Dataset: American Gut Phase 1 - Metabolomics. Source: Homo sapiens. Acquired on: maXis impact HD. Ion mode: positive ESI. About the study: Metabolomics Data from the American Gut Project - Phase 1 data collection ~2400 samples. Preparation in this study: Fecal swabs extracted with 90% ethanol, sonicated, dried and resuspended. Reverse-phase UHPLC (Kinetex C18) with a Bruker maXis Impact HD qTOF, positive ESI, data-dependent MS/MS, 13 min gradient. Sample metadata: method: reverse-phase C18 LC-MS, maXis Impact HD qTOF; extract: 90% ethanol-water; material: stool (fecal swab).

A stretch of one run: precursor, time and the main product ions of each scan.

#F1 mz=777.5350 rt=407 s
Minor: 89.0609, 121.0809, 133.1094, 146.0917, 195.1394, 291.2306, 337.2027, 352.2582, 401.2187, 603.5328, 620.3843, 735.4988, 763.3243
Dominant: 777.5388

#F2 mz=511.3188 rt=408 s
Minor: 137.1367, 175.1360, 177.1118, 267.1710, 500.3237, 500.8279, 508.4536, 509.4481
Intermediate: 133.0859, 142.0259, 256.2393
Dominant: 227.2005, 255.2332, 511.3211

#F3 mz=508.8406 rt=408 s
Minor: 131.0701, 149.0030, 159.1045, 221.1494, 359.2427, 369.3498, 507.2070
Intermediate: 177.1103, 210.1174, 228.2057, 256.2334, 507.2916
Dominant: 227.1996, 255.2331

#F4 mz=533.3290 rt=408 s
Minor: 144.0820, 175.0940, 230.1646, 256.2163, 307.2617, 333.2107, 360.2415, 530.4173
Intermediate: 133.0868, 530.3708, 530.9738
Dominant: 255.2304, 531.3865, 533.3361

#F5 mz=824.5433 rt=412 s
Minor: 255.2301, 595.3312, 820.5853
Dominant: 824.5427

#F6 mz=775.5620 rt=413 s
Minor: 89.0585, 133.0861, 177.1143, 257.2370, 551.3008, 757.5316, 758.5377
Intermediate: 256.2350
Dominant: 255.2315, 775.5618

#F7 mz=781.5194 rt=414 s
Intermediate: 781.5193
Dominant: 779.5134

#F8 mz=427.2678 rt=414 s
Minor: 135.1131, 153.1310, 155.0177, 197.1896, 227.1725, 275.1467, 309.2792, 363.3358, 376.7377, 393.2184, 410.2903, 425.2844
Intermediate: 174.1108
Dominant: 427.2668

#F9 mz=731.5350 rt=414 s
Minor: 89.0587, 133.0858, 177.1122, 714.5056
Intermediate: 256.2364, 713.5053
Dominant: 255.2324, 731.5368

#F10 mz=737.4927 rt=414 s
Intermediate: 737.4975
Dominant: 735.4868

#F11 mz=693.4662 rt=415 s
Minor: 552.5356
Intermediate: 693.4656
Dominant: 691.4602

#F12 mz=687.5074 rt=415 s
Minor: 89.0589, 133.0850, 670.4777, 671.4836
Intermediate: 256.2344, 669.4765, 687.5070
Dominant: 255.2321

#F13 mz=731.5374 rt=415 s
Minor: 89.0602, 133.0853, 177.1105, 311.2752, 377.2606, 713.5073, 714.5244
Intermediate: 256.2369, 731.5327
Dominant: 255.2319

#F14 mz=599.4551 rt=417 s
Minor: 89.0591, 133.0855, 177.1121, 257.2386, 582.4324, 583.4307
Intermediate: 256.2357, 581.4256, 599.4562
Dominant: 255.2321

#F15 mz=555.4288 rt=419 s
Minor: 133.0867, 538.4052
Intermediate: 256.2358, 537.4006, 555.4327
Dominant: 255.2322

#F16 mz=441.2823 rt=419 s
Minor: 111.0805, 176.1414, 177.1661, 191.1810, 207.2086, 281.1389, 397.2585, 423.8524, 430.8062, 438.4148, 438.7600, 439.3115, 439.3867
Dominant: 441.2830

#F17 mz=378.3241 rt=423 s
Minor: 124.0727, 142.0835, 183.1797, 195.9240, 199.1487, 227.1279, 255.1936, 301.2470, 376.2486, 376.2854
Intermediate: 89.0587, 133.0852, 256.2362
Dominant: 255.2302

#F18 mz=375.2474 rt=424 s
Minor: 111.0788, 113.0480, 114.0651, 170.1012, 186.1048, 195.1206, 216.1193, 293.1246, 373.2568
Intermediate: 255.2344, 330.2762, 348.2826, 373.3281
Dominant: 375.2495

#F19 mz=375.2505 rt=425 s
Minor: 83.0831, 132.0596, 163.1401, 179.1746, 242.2575, 255.2351, 265.2501, 304.2788, 307.2594, 335.2545, 348.2822, 356.2618, 373.2790
Dominant: 375.2527

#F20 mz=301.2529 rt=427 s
Intermediate: 81.0710, 83.0879, 95.0879, 97.0655, 135.0847, 135.1168, 151.1122, 175.1488, 283.2400
Dominant: 81.0327, 95.0482, 107.0483, 109.1001, 301.2545

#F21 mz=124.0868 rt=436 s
Minor: 123.0703, 123.0890, 123.9757
Dominant: 124.0869

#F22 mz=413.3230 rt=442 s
Minor: 81.0694, 83.0873, 100.0770, 193.0842, 227.2047, 231.1687, 251.1828, 275.2764, 283.2410, 366.9908, 377.3496, 408.9055, 411.2065
Dominant: 413.3234

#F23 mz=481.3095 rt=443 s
Minor: 87.0454, 177.1117, 227.0038, 239.2388, 283.2213, 303.2727, 321.2779, 351.2099, 479.4438
Intermediate: 89.0598, 133.0876, 284.2650
Dominant: 283.2629, 481.3071

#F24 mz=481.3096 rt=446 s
Minor: 81.0696, 83.0784, 109.0973, 123.1142, 124.9369, 140.1111, 166.0886, 199.1265, 227.2002, 478.4367, 478.4727
Intermediate: 283.2645, 479.3361
Dominant: 481.3062

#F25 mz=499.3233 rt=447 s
Minor: 123.1165, 184.1190, 222.1909, 228.2003, 257.1724, 365.1511, 367.2525, 382.3010, 456.4954, 464.9040, 496.3171
Intermediate: 321.2784, 497.3398
Dominant: 499.3238

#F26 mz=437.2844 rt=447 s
Minor: 80.9467, 109.0981, 135.1153, 177.1135, 282.2201, 375.2927, 377.2640, 377.2920, 417.3300, 435.3145
Intermediate: 123.0433, 283.2639
Dominant: 98.9837, 437.2878

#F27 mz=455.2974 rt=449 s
Minor: 144.0629, 175.1494, 182.0976, 189.1605, 199.1713, 209.1845, 215.1769, 334.1684, 408.4316, 451.1659, 452.0040, 453.3222
Intermediate: 452.4167
Dominant: 455.2985

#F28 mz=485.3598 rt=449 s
Minor: 124.0377, 166.0916, 189.1650, 239.1150, 287.6957, 309.2805, 351.3030, 393.2440, 439.5287, 482.4083
Intermediate: 283.2761, 310.2872, 483.3181
Dominant: 485.3578

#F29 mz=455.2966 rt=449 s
Minor: 79.0521, 98.9792, 161.0440, 163.1445, 241.1196, 279.0215, 343.2920, 369.2171, 453.2578
Intermediate: 93.0686, 159.1167, 228.2011, 424.4122
Dominant: 455.2965

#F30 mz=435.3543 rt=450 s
Minor: 117.0883, 155.9397, 179.0696, 180.1799, 213.0028
Intermediate: 151.1476, 228.9871, 267.1739, 282.2220, 308.1348, 311.2982, 341.3028, 364.2315
Dominant: 98.9840

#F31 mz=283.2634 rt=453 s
Minor: 85.0984, 95.0878, 111.0820, 121.1038, 124.1189, 165.1652, 177.1118, 240.2690, 242.2755, 247.2365
Intermediate: 225.2153
Dominant: 283.2597

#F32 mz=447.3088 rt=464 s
Minor: 86.0954, 135.0471, 165.0927, 169.0907, 177.1698, 183.1776, 187.1556, 201.1274, 380.9209, 427.3617, 445.2319, 445.3891
Intermediate: 387.2819
Dominant: 447.3097

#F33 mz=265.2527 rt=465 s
Minor: 83.0846, 107.0870, 121.1029, 129.1289, 135.1162, 151.1491, 247.2040
Intermediate: 95.0850, 97.0646, 97.1021, 109.1009, 111.1173, 247.2430
Dominant: 265.2544

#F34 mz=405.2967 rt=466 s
Minor: 104.0405, 124.9741, 125.0134, 131.0820, 139.0565, 201.0177, 217.1302, 246.0597, 280.2678, 368.3315, 403.3440, 403.4214
Intermediate: 403.2817
Dominant: 405.2981

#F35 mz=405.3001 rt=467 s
Minor: 94.0626, 106.0268, 125.0195, 127.1455, 221.1439, 227.1503, 233.1944, 257.2181, 310.0648, 361.3267, 365.1754, 403.2839, 403.4221
Dominant: 405.2989

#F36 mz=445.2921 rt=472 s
Minor: 81.0685, 97.0907, 133.0968, 135.1160, 175.1274, 187.0366, 193.0940, 193.1189, 231.1357, 235.1998, 385.2819
Intermediate: 263.2780, 443.3417
Dominant: 445.2961

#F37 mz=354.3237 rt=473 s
Minor: 77.0048, 83.0872, 117.0730, 119.0873, 149.1002, 295.2733
Intermediate: 79.0193, 96.0467, 118.0714, 147.0844, 161.1308, 296.1574, 349.3135
Dominant: 331.3060

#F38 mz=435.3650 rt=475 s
Minor: 103.0472, 151.0764, 152.1381, 165.0946, 215.0268, 247.0152, 258.9128, 281.1061, 285.1754, 308.2353, 377.3407, 412.7678, 433.3814
Dominant: 98.9840

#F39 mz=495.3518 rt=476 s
Minor: 83.0874, 85.1026, 97.1010, 134.0950, 135.1154, 221.1354, 249.2655, 267.2690, 493.4490
Intermediate: 89.0596, 133.0856, 177.1096, 312.2986
Dominant: 311.2951

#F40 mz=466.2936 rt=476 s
Minor: 81.0685, 135.1185, 161.1356, 299.0588, 302.1425, 341.2875, 345.2718, 405.2962, 463.3238, 463.4022, 464.3789
Intermediate: 126.0244
Dominant: 464.4253, 466.2967

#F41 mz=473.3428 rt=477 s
Minor: 80.0550, 120.0775, 178.1159, 221.1372, 267.2687, 313.2952, 397.2462
Intermediate: 89.0593, 133.0870, 177.1119, 199.1250, 312.2946, 471.3290
Dominant: 311.2946

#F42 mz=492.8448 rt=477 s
Minor: 107.0688, 119.0824, 123.1134, 175.0980, 190.0349, 256.2653, 312.3035, 371.2163, 435.3343, 490.4357, 491.3330
Intermediate: 133.0876, 177.1141
Dominant: 311.2935

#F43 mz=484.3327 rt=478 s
Minor: 95.0854, 125.1337, 175.0909, 267.2690, 313.2325, 313.2601, 424.3993, 469.0453, 481.3474, 481.4588, 482.3736
Intermediate: 177.1108, 312.3000
Dominant: 311.2964

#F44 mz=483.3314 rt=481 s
Minor: 87.0422, 98.9829, 110.0592, 181.1995, 235.0830, 290.2733, 313.2412, 313.2762, 367.0472, 403.3549, 480.4010, 481.4541, 481.8242
Dominant: 483.3270

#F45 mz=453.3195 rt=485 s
Minor: 98.9847, 185.1205, 309.9470, 312.3119, 316.2806, 438.3513, 451.6867
Intermediate: 155.0015, 268.2719, 311.2963, 328.1949
Dominant: 450.4102, 451.4125, 453.3178

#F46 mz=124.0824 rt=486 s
Minor: 83.0599, 84.0531
Dominant: 124.0859

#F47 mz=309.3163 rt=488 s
Minor: 117.0906, 239.2434
Intermediate: 86.1012, 95.0883, 135.1146, 191.1708
Dominant: 309.3184

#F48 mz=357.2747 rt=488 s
Dominant: 77.0086, 81.0696, 95.0142, 105.0696, 109.1007, 111.1189, 221.1600, 227.2030, 233.1935, 247.1729, 292.8793, 331.3015, 332.3016, 338.3485

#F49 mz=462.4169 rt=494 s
Minor: 135.1176, 149.1312, 186.0578, 190.1535, 193.1947, 251.1316, 276.1337, 309.2373, 314.3045, 341.2847, 460.4136, 460.8395
Intermediate: 312.2994
Dominant: 311.2960

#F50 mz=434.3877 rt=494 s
Minor: 123.1199, 133.0873, 151.0952, 195.0127, 211.9961, 213.0070, 229.0002, 247.0120, 267.1725, 417.3492
Intermediate: 116.9930, 312.3000
Dominant: 98.9840, 311.2940

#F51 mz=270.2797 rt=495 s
Minor: 84.0827, 112.1138, 155.1093, 212.2038
Dominant: 270.2809

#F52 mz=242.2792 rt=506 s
Dominant: 84.0789, 85.1002, 223.1358

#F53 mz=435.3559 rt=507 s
Minor: 85.0989, 113.1318, 116.9950, 169.0708, 177.1606, 178.9968, 192.1086, 201.0054, 247.2446, 414.3469, 421.3506, 432.3542, 433.3649
Dominant: 98.9829

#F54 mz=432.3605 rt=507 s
Minor: 85.0981, 167.0725, 195.0007, 207.1023, 238.1305, 257.1879, 283.2653, 411.3351
Intermediate: 183.1149, 415.3607, 430.3814
Dominant: 98.9828, 191.1096, 432.3596

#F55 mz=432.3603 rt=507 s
Minor: 116.9950, 164.0617, 180.9791, 275.2708, 429.3797
Intermediate: 151.0752, 152.0821, 165.0835, 415.3511, 430.3787
Dominant: 98.9840, 164.0830, 191.1099, 432.3570

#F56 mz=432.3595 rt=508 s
Minor: 193.0830, 203.1054, 430.3718
Intermediate: 135.0803, 167.0698, 173.0941, 189.0890, 192.1111, 267.1743, 386.3405
Dominant: 98.9836, 164.0854, 191.1068, 432.3592

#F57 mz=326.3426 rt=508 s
Minor: 98.9863, 121.0306, 179.1096, 185.0979, 235.1194, 285.2951, 324.2523
Intermediate: 284.3049
Dominant: 326.3437

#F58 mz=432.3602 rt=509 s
Minor: 121.0698, 152.0815, 164.0820, 165.0955, 167.0686, 174.0693, 329.2022
Intermediate: 189.0906, 197.0140, 430.3770, 430.4442, 432.3580
Dominant: 98.9844, 191.1044

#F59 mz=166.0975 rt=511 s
Minor: 125.0705, 150.0297
Dominant: 124.0865, 166.0944

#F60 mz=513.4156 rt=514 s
Minor: 81.0317, 81.0634, 108.0857, 142.0289, 175.1323, 182.0794, 196.0620, 204.1163, 230.8126, 244.1756, 339.3041, 497.1304, 511.3627
Dominant: 513.4122

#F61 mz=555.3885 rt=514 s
Minor: 107.0838, 255.1565, 263.2086, 268.2132, 279.2855, 329.3976, 373.2615, 429.3823, 522.7335, 553.4111, 553.5294, 553.8811
Intermediate: 171.1168
Dominant: 555.3854

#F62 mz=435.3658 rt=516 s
Minor: 98.9610, 99.1153, 116.9936, 133.0656, 197.0114, 209.1038, 213.0050, 214.9807, 267.1692, 268.1998, 422.1095, 433.3011, 433.3660
Dominant: 98.9838

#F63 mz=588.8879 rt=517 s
Intermediate: 117.0892, 228.2149, 260.2149, 348.2501, 558.0189
Dominant: 227.1991, 310.3099, 311.2937, 334.2353, 352.2546, 366.2639, 586.0515, 586.3904, 588.8876

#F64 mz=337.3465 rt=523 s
Minor: 90.0649, 111.1149, 125.1319, 282.2771, 297.1596, 303.2983
Intermediate: 95.0864, 97.0645, 114.0901, 123.1107, 153.1232, 217.0814, 240.2991
Dominant: 337.3493

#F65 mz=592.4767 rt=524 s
Intermediate: 117.0937, 171.1387, 175.1322, 200.1696, 255.2296, 309.3249, 311.3145, 334.2373, 590.4815
Dominant: 199.1689, 227.1992, 228.2043, 310.3112, 592.4828

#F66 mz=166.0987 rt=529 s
Minor: 83.0621, 84.0809, 108.0817, 124.0594, 125.0654, 125.0913, 142.9657, 148.0873, 149.0882
Intermediate: 84.0462
Dominant: 124.0855, 166.0971

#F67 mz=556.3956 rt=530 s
Minor: 81.0295, 87.0468, 176.1406, 215.1424, 233.1766, 244.1653, 291.2160, 313.2000, 554.3467
Intermediate: 175.1336, 186.1253
Dominant: 117.0912, 553.4069, 554.4103

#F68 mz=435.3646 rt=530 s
Minor: 197.0084, 199.0050, 200.0034, 213.0038, 222.1302, 227.2010, 283.0946, 301.0905, 433.3526
Intermediate: 116.9971, 433.2963
Dominant: 98.9838

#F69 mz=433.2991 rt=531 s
Minor: 84.0808, 116.9932, 180.9788, 194.9996, 197.0084, 213.0041, 229.0081, 267.0896, 267.1687, 366.8275, 431.3587, 431.3913
Intermediate: 433.3011
Dominant: 98.9837

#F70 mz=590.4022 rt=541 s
Intermediate: 97.1020, 157.1058, 186.1281, 286.8530, 334.2357, 335.3099, 352.2540, 418.9859, 559.0150, 587.4251, 587.5038, 588.4126
Dominant: 310.3096, 590.4036

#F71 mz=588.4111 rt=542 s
Dominant: 87.0492, 117.0889, 135.1085, 151.1078, 267.1797, 348.2502, 352.2452, 366.2690, 409.2673, 455.9878, 558.0107, 572.4783, 586.0408, 586.4403

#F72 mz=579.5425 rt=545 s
Intermediate: 299.3109
Dominant: 84.0853, 117.0881, 233.1699, 255.2370, 280.2601, 282.2793, 298.3086, 312.3255, 324.2903, 564.5722, 577.4741, 577.5205, 579.5483

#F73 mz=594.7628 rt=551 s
Intermediate: 101.0957, 115.0824, 204.1534, 273.1910, 283.2578, 310.3089, 311.3145, 334.1890, 591.5263
Dominant: 99.0789, 117.0887, 186.1234, 215.1440, 244.1659

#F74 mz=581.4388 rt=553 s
Minor: 86.0970, 152.9869, 200.1235, 227.2034, 282.2827, 287.0224, 296.2607, 310.3067, 311.3005, 436.3871, 558.0071, 578.4909, 579.5436
Dominant: 581.4388

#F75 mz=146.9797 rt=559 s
Minor: 103.0520, 119.0883, 121.9628, 124.0690, 129.0269, 141.9792
Intermediate: 104.0442, 133.9603
Dominant: 123.9647, 146.9801

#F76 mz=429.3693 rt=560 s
Intermediate: 81.0723, 95.0867, 111.0851, 121.0639, 133.0655, 163.1139, 177.0949, 191.1057, 205.1191, 411.3897
Dominant: 165.0897, 167.0667, 427.2650, 427.3014

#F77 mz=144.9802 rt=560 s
Minor: 84.0457, 85.0392, 87.0194, 102.0019, 104.0424, 122.9630, 123.9718
Intermediate: 131.9600, 144.9828
Dominant: 121.9656

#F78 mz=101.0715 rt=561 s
Intermediate: 100.0766
Dominant: 101.0701

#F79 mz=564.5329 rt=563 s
Intermediate: 281.2963, 283.2884, 299.3040, 309.3265, 327.3378, 364.4026, 518.5222, 561.3850, 562.3245
Dominant: 282.2812, 310.3126, 311.3164, 561.3251, 564.5386

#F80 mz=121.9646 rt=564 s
Intermediate: 95.0556
Dominant: 121.9673

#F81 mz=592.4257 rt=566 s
Intermediate: 177.1203, 236.2372, 264.2652, 292.2935, 310.3042, 343.2449, 558.5591, 577.5848, 589.3793, 589.4240, 589.5648, 590.4964
Dominant: 576.5748, 592.4262

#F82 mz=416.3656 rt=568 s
Minor: 83.0829, 96.0909, 97.0997, 121.0655, 138.0650, 152.0748, 165.0959, 218.1436, 313.2079, 359.2986
Intermediate: 119.0818, 191.1053
Dominant: 151.0764, 416.3640

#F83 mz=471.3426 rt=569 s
Dominant: 137.1320, 163.1545, 214.0994, 255.2228, 411.3260, 411.3880, 412.3131, 428.3855, 443.1523, 452.4148, 454.7244, 468.3060, 468.4031, 469.3805

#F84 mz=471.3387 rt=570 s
Minor: 104.9916, 121.0612, 157.0948, 173.0793, 184.8873, 301.2614, 399.1461, 411.3111, 428.3852, 429.3971, 447.0812, 469.2916, 469.4180
Dominant: 471.3350

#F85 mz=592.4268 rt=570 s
Minor: 255.2433, 589.9395, 590.3608
Intermediate: 133.0894, 236.2364, 237.2384, 239.2363, 283.2707, 310.3072, 352.2518, 576.5744, 590.5269
Dominant: 264.2685, 592.4263

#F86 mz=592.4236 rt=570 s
Minor: 236.2384, 264.2699, 265.2927, 283.2591, 327.3326, 333.2873, 493.4479, 577.5794, 589.3774, 589.5512, 590.4129, 590.5433
Intermediate: 576.5721
Dominant: 592.4287

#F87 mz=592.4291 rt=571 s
Minor: 137.1315, 141.0038, 221.1448, 236.2342, 283.2558, 311.2973, 589.3561, 589.4307, 590.4594
Intermediate: 264.2706, 310.3094, 576.5849, 590.3949
Dominant: 592.4263

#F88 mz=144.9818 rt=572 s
Minor: 104.0447, 123.9683
Intermediate: 131.9612
Dominant: 121.9653, 144.9819

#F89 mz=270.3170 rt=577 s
Minor: 101.0737, 113.0920, 115.0531, 127.1522, 156.0643, 201.1678, 208.9480, 211.0996, 230.1426, 240.1027, 254.0984, 268.2644
Dominant: 270.3177

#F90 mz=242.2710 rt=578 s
Intermediate: 86.1047, 125.0983, 160.1098, 174.1045
Dominant: 85.0992, 131.0910, 187.1503

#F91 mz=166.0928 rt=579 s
Minor: 83.0581, 109.0377, 109.0531, 123.0800, 148.0842, 149.0677
Intermediate: 125.0701, 125.0910
Dominant: 124.0866
